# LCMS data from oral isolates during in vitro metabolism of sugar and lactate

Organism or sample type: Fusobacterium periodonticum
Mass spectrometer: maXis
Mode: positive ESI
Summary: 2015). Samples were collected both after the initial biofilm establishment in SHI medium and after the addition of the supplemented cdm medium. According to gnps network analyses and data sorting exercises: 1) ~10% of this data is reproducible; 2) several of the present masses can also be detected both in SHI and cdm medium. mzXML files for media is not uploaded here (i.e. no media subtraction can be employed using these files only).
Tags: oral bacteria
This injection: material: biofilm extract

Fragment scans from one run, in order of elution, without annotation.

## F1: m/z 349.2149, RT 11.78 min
349.211:100
309.218:36
310.218:17
327.232:8
315.208:5
108.089:4
290.896:4
262.243:4
327.264:4
239.140:4
288.241:4
257.061:4
271.279:4
335.291:4
328.240:3
257.879:3
328.215:3
151.031:3

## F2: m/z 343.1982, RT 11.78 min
343.193:100
205.049:16
245.228:13
147.078:11
286.308:10
167.044:10
108.996:10
176.151:9
109.104:9
171.032:9
151.048:9
185.047:9
225.074:9
135.112:9
195.068:9
219.056:9
341.217:8
123.010:8

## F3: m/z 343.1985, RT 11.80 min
343.195:100
305.249:15
184.075:12
119.017:11
112.990:9
250.256:9
325.188:7
172.102:7
135.112:7
172.031:7
164.019:7
219.106:7
165.022:7
193.059:7
155.051:6
193.083:6
163.151:6
184.005:6

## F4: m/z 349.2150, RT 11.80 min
309.215:100
347.290:25
310.222:19
234.089:16
327.230:16
288.247:15
327.404:15
307.190:14
311.228:14
270.229:14
287.235:13
306.253:13
328.255:13
154.997:13
306.054:13
347.184:13
260.063:13
232.903:12

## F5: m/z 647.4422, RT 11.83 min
343.196:100
644.012:45
361.204:35
344.195:32
645.020:21
509.470:20
362.212:19
327.231:17
227.213:15
173.085:14
352.944:14
195.087:14
250.181:13
509.502:13
419.284:13
140.893:12
135.004:12
231.941:12

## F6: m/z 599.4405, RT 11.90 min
337.205:100
319.193:59
338.207:29
320.198:15
356.219:6
355.214:6
321.222:5
321.015:3
374.230:3

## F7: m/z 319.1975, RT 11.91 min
319.195:100
257.104:31
124.999:30
263.233:25
197.049:22
185.154:22
105.074:21
143.003:20
153.124:20
137.095:20
245.227:20
135.114:19
181.163:19
205.077:19
279.150:19
171.134:19
147.119:19
165.127:19

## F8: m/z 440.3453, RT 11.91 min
337.204:100
319.194:63
320.196:26
338.206:22
438.507:16
437.285:15
207.174:14
433.755:13
355.216:12
203.053:11
299.161:10
160.970:10
182.059:10
162.133:10
227.090:10
364.762:10
171.132:9
299.302:9

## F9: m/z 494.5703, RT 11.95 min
494.565:100
254.150:11
395.487:8
321.212:7
392.244:7
136.899:7
433.187:7
285.245:6
311.042:6
242.283:6
287.093:6
337.203:6
390.905:6
452.240:6
455.215:6
184.070:5
361.198:5
421.165:5

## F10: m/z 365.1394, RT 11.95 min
365.134:100
337.208:31
319.201:21
325.197:20
184.076:17
338.200:16
153.970:12
286.315:12
184.100:11
336.225:10
317.204:9
320.203:9
363.283:9
257.141:9
334.264:9
309.223:8
337.313:8
342.324:8

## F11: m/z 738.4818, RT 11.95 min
738.478:100
736.499:15
166.083:8
196.089:7
127.148:7
425.772:7
184.071:6
575.631:6
602.856:6
367.203:6
417.318:6
354.111:6
720.134:6
320.866:5
574.924:5
695.504:5
736.029:5
297.110:5

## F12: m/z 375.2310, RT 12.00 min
375.227:100
314.255:7
285.121:6
343.231:6
269.107:6
259.117:6
370.222:6
277.109:5
313.286:5
337.221:4
210.970:4
200.968:4
185.016:4
278.286:4
353.228:4
373.197:4
256.041:4
299.196:4

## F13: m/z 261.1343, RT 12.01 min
261.132:100
145.033:10
224.903:10
143.995:9
190.168:9
119.099:8
137.132:8
139.111:8
192.108:7
240.934:7
222.183:7
257.077:7
245.089:7
259.245:7
160.123:6
231.099:6
259.082:5
240.194:5

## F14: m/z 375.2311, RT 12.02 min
375.226:100
335.211:14
235.110:14
124.112:13
131.000:13
278.293:12
105.070:12
248.101:12
107.968:12
352.245:12
335.167:11
345.219:11
369.357:11
139.985:11
239.063:11
373.267:11
273.135:11
283.118:11

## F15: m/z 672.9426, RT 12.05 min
672.934:100
184.077:7
177.117:7
199.124:7
370.264:7
611.442:6
124.078:5
337.145:5
481.323:5
102.072:5
191.064:5
309.181:5
451.245:5
560.339:5
276.159:5
387.187:4
533.510:4
665.324:4

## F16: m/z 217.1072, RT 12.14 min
217.105:100
204.098:11
163.920:9
150.020:9
133.932:8
174.907:7
200.979:7
205.097:5
186.919:5

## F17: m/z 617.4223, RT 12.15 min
393.968:100
558.008:100
329.253:85
557.168:85
254.147:78
166.088:77
558.165:76
415.981:75
432.289:73
561.187:73
477.977:71
419.239:69
540.797:69
575.921:69
614.391:69
351.957:68
391.980:68
133.081:66

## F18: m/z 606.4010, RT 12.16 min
606.392:100
313.321:4
321.213:3
177.114:3
137.008:3
155.106:3
541.325:3
297.817:3
309.195:3
270.097:2
109.102:2
510.854:2
236.938:2
525.851:2
411.326:2
448.282:2
130.061:2
133.084:2

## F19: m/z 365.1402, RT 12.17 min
365.136:100
309.217:18
327.228:15
97.994:12
265.269:12
236.901:11
284.301:10
321.111:10
130.063:9
337.201:9
319.185:9
325.207:9
307.207:7
341.908:7
363.254:7
158.961:7
296.917:7
307.259:6

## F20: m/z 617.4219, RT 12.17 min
615.366:100
615.459:97
558.025:89
558.156:89
557.172:84
477.977:78
617.415:67
615.194:64
430.916:64
268.905:63
584.892:60
388.281:59
540.008:59
614.398:58
179.103:57
509.393:56
321.689:54
329.242:54

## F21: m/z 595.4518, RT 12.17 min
309.218:100
310.218:20
311.227:20
328.225:14
232.132:14
441.883:12
199.189:12
210.112:12
454.340:12
344.263:11
593.520:11
254.150:10
329.247:10
288.930:10
333.194:10
166.088:10
188.104:10
225.111:10

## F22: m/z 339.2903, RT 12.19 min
339.287:100
130.067:15
133.107:10
186.927:10
322.318:10
125.080:10
263.912:9
167.146:9
285.147:9
223.220:8
131.060:8
277.958:8
162.902:8
229.107:8
185.127:8
217.160:8
259.880:8
333.969:7

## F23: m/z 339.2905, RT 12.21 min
339.286:100
337.214:21
337.104:16
130.069:15
271.991:13
301.137:13
135.003:12
185.008:11
313.243:9
317.204:9
193.888:9
119.089:9
219.873:9
155.883:9
188.853:8
199.026:8
316.875:8
335.882:8

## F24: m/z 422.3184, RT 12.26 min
422.313:100
376.652:20
147.116:18
368.145:12
377.653:12
358.657:11
338.136:11
368.657:10
377.148:10
412.066:10
130.060:10
242.221:10
308.968:10
382.230:10
388.673:10
161.127:10
135.001:9
369.158:9

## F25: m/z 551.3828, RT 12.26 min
188.106:100
439.265:98
551.379:95
250.178:61
300.225:60
320.175:52
210.121:51
265.198:48
371.291:48
542.845:47
419.223:46
440.254:46
495.109:46
166.093:45
474.879:45
263.150:44
263.011:44
437.240:44

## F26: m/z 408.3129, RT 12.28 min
250.178:100
221.175:78
266.172:40
178.119:27
406.289:26
150.088:25
362.303:22
206.151:22
251.182:21
236.162:18
164.103:18
222.178:18
220.167:14
136.073:12
192.134:10
267.175:9
248.161:6
122.057:6

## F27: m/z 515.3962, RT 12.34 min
515.390:100
173.077:38
507.339:35
107.964:32
293.141:31
437.269:31
243.226:30
208.167:29
323.334:29
354.329:29
394.949:29
266.145:28
499.333:28
513.325:28
470.750:27
510.239:27
388.897:27
143.015:26

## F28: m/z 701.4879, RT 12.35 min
701.478:100
184.073:50
699.446:20
563.542:17
250.190:14
172.131:11
136.067:11
431.284:10
215.115:9
699.493:9
405.174:9
561.515:9
518.444:8
624.603:8
389.191:8
470.258:8
389.808:8
699.357:8

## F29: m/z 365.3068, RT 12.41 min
169.996:100
147.114:69
309.220:68
326.095:67
146.996:64
325.215:63
91.053:62
327.239:62
161.043:58
184.070:58
327.214:56
349.174:55
301.216:53
175.144:49
209.046:49
322.190:49
270.268:46
307.152:46

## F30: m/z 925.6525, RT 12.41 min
925.640:100
334.308:6
537.369:6
250.203:5
142.025:5
542.933:5
192.141:5
301.207:5
563.033:5
570.833:5
543.374:4
313.279:4
578.849:4
410.314:4
535.756:4
401.159:4
408.301:4
643.459:4

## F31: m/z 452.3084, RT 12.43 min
452.302:100
195.039:5
363.225:4
221.185:4
383.083:4
449.813:4
241.095:4
371.183:4
381.285:4
449.297:4
175.070:3
385.174:3
407.292:3
308.916:3
320.866:3
344.345:3
358.254:3
159.967:3

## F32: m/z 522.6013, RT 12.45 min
522.595:100
520.385:8
193.199:8
430.958:7
135.008:7
313.212:7
273.220:6
462.244:6
381.337:6
184.073:6
270.310:6
504.130:6
271.319:6
371.168:6
300.053:6
212.923:5
329.175:5
226.958:5

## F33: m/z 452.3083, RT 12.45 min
452.303:100
432.231:3
200.117:3
251.139:3
327.235:2
449.277:2
140.138:2
311.193:2
353.224:2
364.884:2
152.040:2
450.374:2
124.078:2
448.442:2
449.314:2
275.125:2
333.097:2
432.471:2

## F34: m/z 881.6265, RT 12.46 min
881.614:100
494.564:24
495.570:12
876.432:5
200.957:5
812.583:5
243.931:5
293.038:5
135.008:4
869.822:4
603.467:4
225.007:4
561.372:4
644.014:4
497.325:4
158.966:4
221.173:4
297.820:4

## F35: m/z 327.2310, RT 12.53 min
327.227:100
266.257:13
286.312:12
139.111:10
122.100:10
248.249:9
135.114:9
284.264:8
200.151:7
125.101:7
185.166:7
172.141:6
111.117:6
164.155:6
304.809:6
121.100:6
153.125:6
109.106:5

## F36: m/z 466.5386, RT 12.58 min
336.177:100
427.223:87
184.076:81
183.043:75
428.260:75
171.135:73
184.889:73
174.095:72
321.210:72
427.318:71
340.219:68
206.073:67
255.074:67
418.221:67
159.027:65
395.277:65
168.991:64
332.183:64

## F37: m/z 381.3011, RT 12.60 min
381.297:100
357.198:4
148.081:4
158.972:4
141.004:4
364.318:4
245.229:4
264.262:4
170.989:3
338.176:3
339.184:3
341.316:3
184.081:3
214.258:3
103.052:3
184.008:3
183.048:3
126.982:3

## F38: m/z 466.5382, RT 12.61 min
466.534:100
105.068:12
454.863:12
270.317:11
183.042:11
221.890:10
275.102:10
429.270:10
141.958:9
408.744:9
270.972:9
381.282:8
230.003:8
382.180:8
463.306:8
349.245:8
237.092:7
449.303:7

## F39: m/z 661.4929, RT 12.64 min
661.485:100
617.051:3
521.464:2
523.467:2
135.116:2
618.396:2
146.984:2
289.286:2
315.237:2
244.164:2
219.059:2
631.916:2
329.247:2
359.225:2
388.850:2
526.925:2
597.785:2
305.007:2

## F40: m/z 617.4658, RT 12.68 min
617.457:100
540.011:7
477.990:6
333.955:3
353.247:3
168.174:3
558.542:3
142.025:3
269.931:3
188.960:3
247.935:3
289.994:3
331.958:3
559.196:2
615.233:2
372.953:2
393.972:2
548.298:2

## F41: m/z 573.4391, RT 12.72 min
573.433:100
553.362:6
488.968:3
554.012:3
553.686:3
554.354:3
159.117:3
571.403:3
571.470:3
299.075:3
561.268:3
216.100:3
302.911:2
304.941:2
570.195:2
570.371:2
554.654:2
369.885:2

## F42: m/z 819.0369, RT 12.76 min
184.072:100
815.685:23
819.031:22
185.074:17
814.689:12
816.693:9
366.128:8
369.055:8
816.577:8
546.841:7
430.917:6
762.561:6
111.117:6
297.034:6
752.568:6
816.510:6
186.077:6
730.979:6

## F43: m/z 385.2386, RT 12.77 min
385.233:100
173.135:12
383.403:11
273.253:11
161.139:11
259.213:11
383.283:10
213.161:10
367.180:10
368.334:10
189.014:10
105.072:9
178.167:9
252.892:9
203.178:8
257.219:8
367.268:8
278.948:8

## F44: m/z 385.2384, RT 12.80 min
385.237:100
147.114:11
336.922:11
372.162:8
315.234:7
367.337:7
211.138:6
383.282:6
323.238:6
383.243:6
212.984:5
296.843:5
279.879:5
365.318:5
172.123:4
249.970:4
107.970:4

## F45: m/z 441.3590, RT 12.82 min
441.355:100
438.497:21
197.141:10
185.117:9
439.510:8
399.303:8
166.995:8
439.269:7
310.874:7
219.976:7
147.035:7
158.967:7
325.316:6
420.328:6
249.891:5
257.937:5
323.227:5
383.099:5

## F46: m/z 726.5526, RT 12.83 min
589.555:100
726.550:63
543.491:32
724.519:32
608.558:22
370.885:22
666.475:22
394.917:21
177.112:21
475.026:21
117.088:20
145.996:20
226.950:20
251.136:20
330.169:20
465.935:20
542.488:20
666.254:20

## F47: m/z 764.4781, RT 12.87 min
184.075:100
730.976:78
730.475:75
731.484:54
760.594:39
760.484:34
200.954:22
732.493:21
731.979:21
185.074:20
623.490:14
626.525:14
760.966:14
720.846:13
764.467:13
287.087:13
125.000:12
167.984:12

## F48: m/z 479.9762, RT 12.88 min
477.340:100
478.335:89
135.001:81
260.953:78
453.773:73
158.964:72
288.921:72
477.954:67
410.262:65
370.306:64
441.336:63
133.084:60
381.329:60
477.406:59
414.060:58
359.287:57
297.035:56
238.252:51

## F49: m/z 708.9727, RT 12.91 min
708.964:100
184.072:28
706.583:12
705.572:9
185.079:6
706.487:5
496.585:4
565.534:4
664.919:4
121.065:4
368.142:4
704.568:4
186.080:4
676.516:4
303.234:3
399.176:3
367.260:3
707.320:3

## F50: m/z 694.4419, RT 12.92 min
664.440:100
664.935:86
200.954:31
665.432:30
184.071:28
226.952:25
155.105:20
691.452:18
562.830:18
216.917:18
343.213:18
664.191:17
692.456:17
184.884:17
353.146:16
355.202:16
337.317:16
466.550:16

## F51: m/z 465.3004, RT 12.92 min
465.298:100
242.283:44
400.259:29
221.081:25
341.302:25
463.349:25
331.030:23
225.085:22
183.094:22
135.005:21
158.967:20
463.426:20
226.949:20
364.048:20
397.080:20
444.305:19
159.012:18
270.978:18

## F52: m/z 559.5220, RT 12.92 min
559.515:100
226.951:19
369.354:19
336.930:14
134.999:13
372.373:13
200.952:13
161.134:12
336.849:12
195.026:12
391.275:12
493.397:12
244.974:10
302.223:10
504.255:10
355.953:10
225.044:10
261.111:10

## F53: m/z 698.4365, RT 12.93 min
664.447:100
664.948:73
665.451:35
665.948:16
184.074:10
120.970:5
666.452:5
135.005:4
665.218:4
694.441:4
698.447:3
675.420:3
676.432:3

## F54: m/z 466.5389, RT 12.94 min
466.542:100
464.248:19
445.803:12
423.192:11
448.796:11
452.107:10
242.298:10
175.155:10
334.233:10
267.267:9
426.305:9
270.318:9
285.801:9
177.072:9
268.166:9
257.200:8
270.973:8
463.275:8

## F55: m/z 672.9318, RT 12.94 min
642.441:100
672.939:66
642.931:31
226.956:22
533.493:19
341.241:16
200.956:16
670.922:15
339.317:15
325.174:14
642.209:14
642.983:14
150.132:14
635.027:13
308.166:13
454.887:13
465.946:13
653.428:13

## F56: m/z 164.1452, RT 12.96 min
164.149:100
135.110:37
134.102:31
149.124:16
148.115:12
136.116:10
120.081:6
108.083:5
133.082:5
121.100:5
105.918:5
162.119:5
147.110:5
146.104:4
135.923:3
137.881:3
136.044:3

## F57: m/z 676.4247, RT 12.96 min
642.445:100
642.949:58
643.445:23
643.950:10
336.937:3
386.822:3

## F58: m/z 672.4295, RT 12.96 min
642.447:100
642.948:21
643.443:17
472.921:11
524.503:8
150.150:8
628.417:7
669.560:7
284.265:7
402.905:7
643.604:7
265.966:7
642.528:6
232.930:6
327.237:6
455.916:6
643.500:6
549.325:6

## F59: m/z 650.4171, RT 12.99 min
620.426:100
620.926:48
650.421:31
621.438:11
621.924:9
361.174:8
582.902:8
620.307:7
598.447:7
631.926:7
277.079:7
297.288:7
628.110:6
647.505:6
184.084:6
252.277:6
648.625:6
275.203:6

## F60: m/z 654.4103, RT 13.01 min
620.418:100
620.918:59
621.424:18
650.935:5
620.638:4
621.913:3
200.959:3
621.064:3

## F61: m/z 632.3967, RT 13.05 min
598.400:100
598.896:70
599.400:19
629.223:14
600.391:14
374.092:14
285.245:13
329.237:13
493.427:11
629.444:11
585.514:11
609.418:10
319.242:10
598.257:9
599.899:9
330.234:9
630.241:9
524.839:8

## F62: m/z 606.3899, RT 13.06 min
576.381:100
576.883:34
604.493:16
575.445:15
319.160:15
309.119:14
575.368:14
603.403:13
147.071:13
277.696:12
604.417:12
603.439:12
362.273:11
604.474:11
221.149:11
442.742:11
472.905:11
200.956:10

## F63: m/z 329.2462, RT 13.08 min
329.244:100
327.231:31
285.274:16
289.249:15
305.285:14
290.166:12
285.128:12
173.138:12
131.080:11
218.188:11
289.154:11
103.072:11
267.266:11
304.292:11
184.211:10
287.290:10
141.118:9
286.005:9

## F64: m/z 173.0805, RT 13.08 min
173.078:100
158.102:12
159.095:10
135.110:10
161.119:9
89.917:7
171.104:5

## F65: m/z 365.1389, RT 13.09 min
365.136:100
363.244:24
243.102:13
264.269:13
327.232:12
226.946:12
340.273:12
244.112:10
250.877:10
326.340:10
279.068:10
158.964:9
340.170:9
214.996:8
323.127:8
165.051:8
331.255:8
341.239:7

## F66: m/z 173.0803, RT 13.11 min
173.079:100
158.100:11
118.066:10
133.930:9
159.092:9
156.079:9
153.958:7
160.100:6
151.940:6
135.103:6
165.030:4

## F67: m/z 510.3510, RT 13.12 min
510.346:100
508.580:32
177.112:4
507.366:4
508.352:3
134.096:3
426.795:2
378.837:2
217.099:2
304.034:2
372.915:2
368.279:2
444.871:2
506.174:2
376.903:2
271.312:2
243.083:2
270.996:2

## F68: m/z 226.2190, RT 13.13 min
226.216:100
212.145:14
184.116:13
210.124:12
182.957:11
158.963:11
125.959:11
186.950:10
181.096:8
177.952:7
223.125:7
137.956:5

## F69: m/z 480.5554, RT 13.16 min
228.261:100
441.332:65
352.906:59
460.359:56
272.005:55
477.397:52
268.207:51
413.254:51
175.136:48
311.018:47
345.927:46
409.335:46
105.072:43
209.064:43
329.244:43
422.354:43
478.441:41
423.303:40

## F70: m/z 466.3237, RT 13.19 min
466.319:100
455.322:2
330.690:2
331.023:2
433.303:2
292.306:2
177.114:2
195.043:2
270.971:2
423.291:2
135.008:2
375.197:2
439.840:2
375.733:2
133.086:2
330.248:2
339.920:2
464.350:2

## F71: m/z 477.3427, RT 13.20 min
475.321:100
270.978:74
282.970:54
111.077:52
246.227:52
475.260:50
340.871:50
184.892:47
275.105:46
130.064:42
146.095:42
271.886:42
342.052:42
351.196:42
436.983:40
166.093:39
342.869:38
456.953:38

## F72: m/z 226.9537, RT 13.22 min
184.986:100
142.079:61
123.125:60
95.082:54
150.955:53
186.101:53
209.101:53
118.965:50
132.078:50
161.964:46
116.974:46
181.085:45
182.096:45
225.202:45
111.115:39
158.967:36
143.959:33

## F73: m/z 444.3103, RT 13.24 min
444.305:100
133.091:3
150.130:3
270.019:3
217.108:3
158.974:3
124.998:3
289.896:2
328.984:2
260.015:2
401.358:2
308.011:2
226.957:2
306.890:2
309.987:2
421.092:2
271.241:2
243.934:2

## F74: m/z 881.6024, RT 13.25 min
881.594:100
142.025:20
216.921:17
226.952:17
610.376:14
879.742:14
226.084:14
591.879:14
653.596:13
708.429:13
260.940:13
815.565:13
321.326:12
879.587:12
146.986:12
360.333:12
127.040:12
207.911:12
